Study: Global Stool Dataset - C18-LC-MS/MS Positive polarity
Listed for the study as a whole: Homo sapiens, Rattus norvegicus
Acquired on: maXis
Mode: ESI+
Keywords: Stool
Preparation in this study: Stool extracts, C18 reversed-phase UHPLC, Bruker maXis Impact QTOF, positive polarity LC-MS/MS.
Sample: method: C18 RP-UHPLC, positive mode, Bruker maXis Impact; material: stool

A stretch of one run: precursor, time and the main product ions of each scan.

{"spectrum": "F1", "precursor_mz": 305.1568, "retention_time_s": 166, "peaks": [[305.156, 100], [148.085, 10], [170.976, 10], [175.846, 10], [226.937, 9], [84.079, 9], [173.997, 9], [200.867, 9], [131.976, 9], [137.011, 8], [159.097, 8], [251.079, 8], [182.993, 8], [266.831, 8]]}

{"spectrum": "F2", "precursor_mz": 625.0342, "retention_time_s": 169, "peaks": [[622.029, 100], [623.031, 34], [540.006, 18], [477.988, 7], [393.970, 5], [558.016, 5], [455.985, 4], [475.993, 4]]}

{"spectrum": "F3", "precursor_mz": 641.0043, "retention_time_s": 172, "peaks": [[602.020, 100], [622.038, 19], [517.997, 19], [421.218, 17], [641.003, 15], [393.964, 14], [540.005, 14], [637.971, 13], [582.016, 13], [603.021, 12], [412.962, 11], [468.470, 11], [597.240, 11], [455.986, 11]]}

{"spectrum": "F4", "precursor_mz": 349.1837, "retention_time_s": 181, "peaks": [[349.183, 100], [101.121, 9], [272.945, 9], [167.102, 9], [112.990, 9], [127.014, 9], [143.993, 8], [312.383, 8], [131.934, 8], [196.064, 7], [194.899, 7], [210.928, 7], [209.119, 7], [232.926, 7]]}

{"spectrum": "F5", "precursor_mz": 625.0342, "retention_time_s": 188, "peaks": [[622.028, 100], [623.031, 33], [540.004, 14], [477.989, 9], [393.969, 5], [475.993, 5], [541.007, 5], [558.016, 4]]}

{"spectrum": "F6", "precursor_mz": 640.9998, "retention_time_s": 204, "peaks": [[602.022, 100], [561.999, 24], [455.989, 19], [172.099, 18], [521.980, 16], [371.973, 15], [622.023, 15], [608.771, 15], [582.015, 14], [206.968, 14], [199.188, 14], [352.993, 14], [507.399, 13], [561.487, 13]]}

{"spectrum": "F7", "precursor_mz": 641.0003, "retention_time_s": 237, "peaks": [[602.019, 100], [393.970, 51], [603.011, 24], [541.992, 22], [637.974, 21], [384.073, 18], [519.997, 18], [622.025, 18], [325.086, 17], [480.257, 17], [326.999, 17], [172.109, 17], [156.950, 16], [311.000, 16]]}

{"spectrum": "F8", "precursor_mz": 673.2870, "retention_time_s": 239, "peaks": [[344.174, 100], [673.286, 94], [345.178, 43], [548.207, 41], [343.167, 34], [469.257, 32], [487.196, 17], [527.925, 17], [526.232, 16], [549.207, 15], [113.098, 15], [395.218, 15], [664.029, 15], [559.116, 14]]}

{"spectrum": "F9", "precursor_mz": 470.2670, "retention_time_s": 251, "peaks": [[345.179, 100], [470.264, 67], [346.185, 20], [344.173, 15], [166.085, 15], [301.153, 12], [285.162, 9], [212.131, 9], [272.142, 9], [124.080, 9], [393.982, 9], [177.124, 8], [225.078, 8], [413.313, 8]]}

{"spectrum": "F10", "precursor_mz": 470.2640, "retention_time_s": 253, "peaks": [[345.180, 100], [470.264, 59], [346.185, 14], [180.102, 11], [166.086, 10], [178.087, 9], [167.091, 5], [347.188, 5], [359.260, 5], [99.080, 5], [253.197, 5], [389.202, 5], [423.766, 5], [272.147, 4]]}

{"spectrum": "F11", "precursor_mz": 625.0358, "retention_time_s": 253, "peaks": [[622.028, 100], [623.031, 32], [540.005, 14], [477.989, 6], [558.015, 6], [541.007, 5]]}

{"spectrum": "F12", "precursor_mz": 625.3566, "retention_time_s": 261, "peaks": [[622.029, 100], [623.031, 35], [540.004, 15], [541.008, 4], [477.988, 4], [558.015, 4]]}

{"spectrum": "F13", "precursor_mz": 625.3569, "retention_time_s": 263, "peaks": [[622.028, 100], [623.030, 34], [540.005, 15], [558.013, 5], [541.008, 5], [477.989, 4]]}

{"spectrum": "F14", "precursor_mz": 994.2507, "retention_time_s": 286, "peaks": [[373.233, 100], [644.008, 49], [374.238, 23], [645.008, 20], [622.020, 7], [777.847, 7], [575.252, 6], [375.228, 6], [377.246, 6], [665.480, 6], [643.921, 5], [683.099, 5], [792.431, 5], [635.003, 5]]}

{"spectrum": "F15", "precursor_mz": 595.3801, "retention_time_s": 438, "peaks": [[595.379, 100], [426.522, 6], [252.113, 6], [145.002, 6], [433.232, 6], [183.103, 6], [324.234, 6], [284.060, 5], [338.953, 5], [400.139, 5], [419.187, 5], [172.099, 5], [294.962, 5], [351.184, 5]]}

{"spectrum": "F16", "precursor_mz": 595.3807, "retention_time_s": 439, "peaks": [[595.379, 100], [511.280, 7], [214.125, 7], [199.132, 6], [369.173, 6], [247.207, 6], [429.162, 6], [557.341, 5], [350.008, 5], [390.097, 5], [80.951, 5], [218.065, 5], [371.174, 5], [149.015, 5]]}

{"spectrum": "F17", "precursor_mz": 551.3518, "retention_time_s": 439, "peaks": [[551.354, 100], [454.471, 6], [156.073, 5], [123.042, 5], [248.214, 5], [277.109, 5], [157.137, 4], [172.102, 4], [245.946, 4], [306.936, 4], [227.126, 4], [83.010, 4], [425.086, 4], [329.976, 4]]}

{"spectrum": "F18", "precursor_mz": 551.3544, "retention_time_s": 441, "peaks": [[551.354, 100], [301.137, 8], [260.148, 8], [349.172, 7], [426.214, 7], [115.963, 7], [175.030, 7], [303.048, 7], [425.219, 7], [87.045, 7], [214.128, 7], [287.151, 6], [301.962, 6], [389.995, 6]]}

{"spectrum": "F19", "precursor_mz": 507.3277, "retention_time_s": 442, "peaks": [[507.328, 100], [149.115, 10], [449.258, 9], [185.070, 9], [262.101, 8], [254.988, 8], [354.969, 8], [445.236, 7], [128.955, 7], [146.984, 7], [192.026, 7], [371.787, 7], [380.920, 7], [140.998, 7]]}

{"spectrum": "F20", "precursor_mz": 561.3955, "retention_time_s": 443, "peaks": [[561.397, 100], [379.951, 10], [163.058, 8], [330.135, 8], [333.020, 8], [198.900, 8], [359.116, 8], [399.881, 8], [323.086, 8], [313.949, 7], [326.026, 7], [173.076, 7], [404.162, 7], [425.237, 7]]}

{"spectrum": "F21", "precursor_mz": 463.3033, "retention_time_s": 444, "peaks": [[463.301, 100], [337.169, 22], [377.183, 16], [155.069, 12], [188.036, 12], [172.101, 11], [211.058, 11], [138.135, 11], [227.933, 11], [194.957, 11], [339.198, 11], [82.949, 11], [136.082, 11], [224.882, 10]]}

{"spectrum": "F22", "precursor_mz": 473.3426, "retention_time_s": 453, "peaks": [[473.342, 100], [187.111, 10], [471.295, 10], [189.172, 8], [254.110, 7], [119.083, 6], [147.126, 6], [183.998, 6], [293.138, 6], [337.213, 6], [205.125, 6], [289.717, 6], [222.874, 6], [172.102, 6]]}

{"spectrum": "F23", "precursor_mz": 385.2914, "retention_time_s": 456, "peaks": [[385.293, 100], [324.326, 14], [142.943, 11], [222.100, 10], [229.015, 10], [327.288, 10], [247.063, 10], [133.084, 9], [239.922, 9], [173.131, 9], [273.169, 8], [383.357, 8], [125.944, 8], [136.126, 8]]}

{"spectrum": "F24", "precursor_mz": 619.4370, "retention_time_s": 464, "peaks": [[540.005, 100], [477.990, 44], [558.016, 32], [393.970, 23], [475.995, 20], [455.988, 20], [619.440, 16], [413.975, 14], [331.951, 13], [289.945, 13], [415.972, 11], [353.956, 10], [351.959, 10], [541.008, 9]]}

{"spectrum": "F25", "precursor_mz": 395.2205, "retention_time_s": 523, "peaks": [[174.993, 100], [199.024, 80], [189.006, 75], [184.987, 66], [173.012, 58], [170.995, 57], [185.010, 43], [177.005, 40], [158.995, 39], [145.016, 38], [191.001, 36], [167.036, 34], [213.041, 33], [156.980, 31]]}

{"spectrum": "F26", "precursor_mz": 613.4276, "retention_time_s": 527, "peaks": [[613.427, 100], [347.265, 12], [285.812, 11], [187.023, 11], [309.282, 11], [87.042, 10], [225.141, 10], [341.969, 9], [140.968, 9], [226.091, 9], [124.076, 9], [128.951, 9], [233.064, 9], [476.205, 9]]}

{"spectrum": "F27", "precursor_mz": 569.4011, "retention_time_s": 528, "peaks": [[569.400, 100], [86.061, 9], [205.113, 8], [270.121, 8], [97.046, 7], [275.055, 7], [334.248, 7], [539.999, 7], [446.160, 7], [336.115, 6], [284.016, 6], [271.869, 6], [553.527, 6], [269.083, 6]]}

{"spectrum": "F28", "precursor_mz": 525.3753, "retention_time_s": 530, "peaks": [[525.375, 100], [89.064, 11], [523.643, 9], [124.092, 8], [199.930, 8], [400.020, 8], [340.015, 7], [205.122, 7], [184.887, 6], [230.890, 6], [243.119, 6], [294.805, 6], [339.158, 6], [522.613, 6]]}

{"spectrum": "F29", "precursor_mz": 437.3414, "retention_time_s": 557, "peaks": [[437.344, 100], [170.957, 10], [160.047, 10], [173.081, 9], [256.303, 9], [182.156, 8], [230.146, 8], [317.155, 8], [315.182, 8], [201.097, 7], [166.995, 7], [411.218, 7], [248.110, 7], [299.124, 7]]}

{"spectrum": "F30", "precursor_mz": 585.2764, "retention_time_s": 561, "peaks": [[299.143, 100], [300.144, 27], [286.134, 26], [558.021, 15], [271.111, 8], [583.414, 7], [213.101, 7], [243.946, 7], [211.088, 6], [456.003, 6], [236.883, 6], [453.199, 6], [218.051, 6], [158.090, 6]]}

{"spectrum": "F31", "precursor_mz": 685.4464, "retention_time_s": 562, "peaks": [[685.449, 100], [201.086, 4], [680.036, 4], [284.840, 4], [243.137, 4], [469.384, 4], [159.045, 3], [654.492, 3], [366.295, 3], [664.761, 3], [494.297, 3], [635.422, 3], [184.892, 3], [227.130, 3]]}

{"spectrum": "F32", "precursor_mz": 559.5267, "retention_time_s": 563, "peaks": [[559.525, 100], [178.141, 8], [306.970, 7], [305.113, 7], [312.028, 7], [146.910, 7], [124.088, 7], [417.265, 6], [429.171, 6], [344.130, 6], [308.268, 6], [193.117, 6], [394.133, 6], [384.767, 6]]}

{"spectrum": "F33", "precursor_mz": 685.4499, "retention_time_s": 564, "peaks": [[685.451, 100], [172.101, 5], [553.345, 5], [128.956, 5], [286.252, 4], [670.305, 4], [258.048, 4], [453.370, 4], [227.213, 3], [368.877, 3], [648.921, 3], [429.110, 3], [495.267, 3], [288.105, 3]]}

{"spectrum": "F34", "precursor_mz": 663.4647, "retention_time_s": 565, "peaks": [[495.275, 100], [551.340, 76], [552.338, 52], [607.402, 40], [439.212, 38], [663.463, 32], [496.277, 26], [608.403, 19], [383.146, 18], [440.220, 17], [323.275, 12], [243.097, 10], [307.002, 10], [480.390, 10]]}

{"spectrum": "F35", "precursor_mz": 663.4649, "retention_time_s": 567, "peaks": [[495.273, 100], [551.341, 47], [439.212, 40], [607.402, 40], [496.280, 28], [552.343, 26], [608.406, 23], [440.212, 13], [497.281, 12], [251.056, 7], [383.150, 7], [327.088, 7], [284.822, 6], [211.141, 6]]}

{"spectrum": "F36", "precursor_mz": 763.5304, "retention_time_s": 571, "peaks": [[101.072, 100], [284.818, 15], [285.817, 13], [378.862, 11], [282.830, 9], [190.065, 9], [409.277, 9], [178.905, 8], [162.070, 8], [264.047, 8], [304.037, 8], [664.457, 8], [100.122, 8], [102.075, 8]]}

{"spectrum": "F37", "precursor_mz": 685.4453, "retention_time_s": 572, "peaks": [[685.445, 100], [497.284, 2], [163.000, 2], [553.353, 2], [610.404, 2], [683.438, 2], [609.404, 1], [552.340, 1], [294.182, 1], [350.051, 1], [496.433, 1], [675.029, 1], [164.930, 1], [332.964, 1]]}

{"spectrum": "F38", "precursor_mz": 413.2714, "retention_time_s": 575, "peaks": [[413.270, 100], [301.142, 69], [189.018, 25], [160.081, 13], [231.043, 13], [181.105, 12], [273.136, 11], [305.056, 10], [93.074, 10], [165.067, 10], [184.895, 9], [109.102, 9], [147.123, 9], [211.984, 9]]}

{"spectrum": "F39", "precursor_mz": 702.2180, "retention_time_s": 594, "peaks": [[355.072, 100], [299.065, 49], [285.011, 45], [223.066, 42], [357.064, 42], [359.033, 36], [356.072, 29], [341.016, 28], [225.046, 24], [281.050, 24], [371.105, 23], [429.087, 22], [286.015, 18], [282.054, 18]]}

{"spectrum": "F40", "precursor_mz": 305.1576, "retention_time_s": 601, "peaks": [[305.157, 100], [109.106, 11], [139.055, 10], [303.138, 10], [288.274, 10], [229.139, 9], [123.089, 9], [111.082, 9], [238.882, 8], [245.962, 8], [112.092, 8], [288.176, 8], [138.912, 8], [145.012, 7]]}

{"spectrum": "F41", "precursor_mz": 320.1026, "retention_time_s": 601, "peaks": [[252.116, 100], [176.145, 85], [253.117, 42], [254.115, 28], [160.113, 19], [177.043, 11], [213.121, 11], [119.089, 10], [106.079, 10], [129.062, 10], [185.060, 10], [206.089, 10], [190.059, 10], [162.103, 9]]}

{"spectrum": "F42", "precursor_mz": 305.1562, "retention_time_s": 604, "peaks": [[305.157, 100], [303.140, 14], [233.116, 12], [196.136, 11], [119.961, 11], [151.091, 10], [224.968, 10], [249.158, 9], [252.903, 9], [175.167, 9], [116.064, 9], [174.102, 9], [228.143, 9], [159.062, 8]]}

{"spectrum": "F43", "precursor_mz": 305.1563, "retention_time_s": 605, "peaks": [[305.156, 100], [303.136, 13], [92.057, 12], [206.096, 10], [203.130, 9], [153.061, 9], [163.086, 9], [178.126, 9], [211.107, 8], [303.182, 8], [109.070, 8], [117.054, 8], [173.099, 8], [221.093, 8]]}

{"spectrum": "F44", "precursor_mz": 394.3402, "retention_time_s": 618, "peaks": [[394.340, 100], [134.095, 16], [322.247, 6], [323.258, 4], [149.019, 2], [185.116, 2], [135.100, 2], [324.071, 2], [263.060, 2], [375.124, 1], [189.116, 1], [195.013, 1], [109.094, 1], [157.017, 1]]}

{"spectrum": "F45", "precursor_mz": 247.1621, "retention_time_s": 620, "peaks": [[124.085, 100], [148.082, 41], [107.059, 24], [165.112, 16], [128.061, 16], [133.076, 16], [207.122, 14], [125.085, 14], [163.973, 14], [147.083, 12], [126.097, 12], [163.089, 12], [96.070, 12], [149.089, 12]]}

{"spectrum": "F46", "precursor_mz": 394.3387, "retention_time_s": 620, "peaks": [[394.339, 100], [134.095, 27], [322.247, 5], [135.096, 4], [203.096, 4], [323.254, 4], [389.839, 3], [338.109, 3], [163.068, 3], [167.030, 3], [392.166, 3], [106.066, 3], [102.043, 3], [236.151, 3]]}

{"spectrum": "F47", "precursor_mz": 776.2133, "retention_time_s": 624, "peaks": [[355.061, 100], [299.055, 38], [371.091, 33], [223.058, 32], [359.019, 32], [356.063, 28], [285.003, 28], [281.044, 21], [357.059, 16], [225.035, 15], [429.077, 15], [301.050, 14], [430.079, 13], [297.076, 13]]}

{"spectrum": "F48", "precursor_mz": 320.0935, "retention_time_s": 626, "peaks": [[252.108, 100], [176.137, 59], [254.105, 41], [253.118, 18], [143.068, 14], [83.056, 13], [304.119, 13], [215.066, 11], [235.072, 10], [134.093, 10], [115.957, 10], [240.117, 10], [306.055, 10], [246.173, 9]]}

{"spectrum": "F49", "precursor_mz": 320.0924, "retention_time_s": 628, "peaks": [[252.106, 100], [253.112, 33], [176.138, 28], [254.107, 20], [255.107, 15], [177.139, 14], [158.097, 12], [168.013, 12], [190.133, 11], [134.095, 11], [235.028, 11], [146.094, 10], [174.116, 10], [162.084, 10]]}

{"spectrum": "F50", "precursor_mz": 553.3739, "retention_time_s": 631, "peaks": [[313.172, 100], [553.374, 62], [314.177, 22], [263.192, 11], [264.191, 4], [315.173, 4], [251.029, 4], [111.116, 4], [316.171, 4]]}

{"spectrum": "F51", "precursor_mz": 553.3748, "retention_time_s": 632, "peaks": [[313.173, 100], [553.375, 45], [314.179, 14], [315.174, 11], [312.166, 7], [263.192, 5], [117.961, 5], [115.961, 5], [133.078, 4], [550.617, 4], [151.121, 4], [174.941, 4], [311.060, 4], [316.288, 4]]}

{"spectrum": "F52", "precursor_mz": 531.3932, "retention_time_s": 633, "peaks": [[104.998, 100], [345.195, 20], [106.002, 13], [177.021, 13], [529.354, 13], [106.998, 12], [111.041, 12], [273.182, 12], [189.093, 11], [205.006, 11], [169.197, 11], [115.021, 10], [398.100, 9], [129.031, 9]]}

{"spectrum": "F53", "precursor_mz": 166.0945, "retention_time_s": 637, "peaks": [[124.084, 100], [122.082, 13], [107.057, 11], [108.082, 9], [83.059, 8], [125.085, 8], [123.066, 6], [106.061, 5], [94.058, 5], [126.057, 5], [109.041, 5], [121.076, 5], [147.106, 5], [149.058, 5]]}

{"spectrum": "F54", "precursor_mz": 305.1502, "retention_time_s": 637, "peaks": [[305.151, 100], [113.060, 17], [303.137, 9], [124.094, 9], [121.080, 7], [136.075, 7], [95.084, 7], [265.120, 7], [174.099, 7], [177.087, 7], [186.981, 7], [202.863, 6], [203.098, 6], [163.042, 6]]}
